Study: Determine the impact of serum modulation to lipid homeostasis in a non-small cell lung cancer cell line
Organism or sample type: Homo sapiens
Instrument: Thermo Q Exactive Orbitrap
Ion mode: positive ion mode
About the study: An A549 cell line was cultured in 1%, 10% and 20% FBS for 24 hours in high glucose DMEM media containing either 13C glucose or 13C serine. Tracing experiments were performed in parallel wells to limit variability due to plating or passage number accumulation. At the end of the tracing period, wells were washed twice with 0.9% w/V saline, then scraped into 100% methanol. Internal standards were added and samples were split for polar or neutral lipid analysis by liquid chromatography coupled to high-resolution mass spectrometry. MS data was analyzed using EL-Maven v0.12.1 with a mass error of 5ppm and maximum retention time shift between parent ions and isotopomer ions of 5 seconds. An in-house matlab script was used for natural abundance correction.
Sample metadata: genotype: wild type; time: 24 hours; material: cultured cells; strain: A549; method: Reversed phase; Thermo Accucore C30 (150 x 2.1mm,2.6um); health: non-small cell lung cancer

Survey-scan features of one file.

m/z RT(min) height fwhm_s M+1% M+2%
670.650 28.11 1.4e6 8 47 23
392.191 29.69 5.4e6 981 18 -
338.341 29.69 2.9e6 874 - -
570.301 29.71 4.5e6 983 - -
514.286 29.71 2.4e6 985 - -
321.173 29.71 1.9e6 968 - -
320.170 30.30 1.3e7 982 - -
261.088 34.40 2.4e6 67 - -
239.106 34.46 1.0e7 69 8 4
283.070 34.46 2.3e6 70 - -
255.101 34.47 1.4e6 60 - -
573.251 34.84 6.3e6 58 25 5
325.125 34.84 4.2e6 70 15 -
589.225 34.84 1.9e6 38 23 10
397.147 34.84 1.4e6 70 18 -
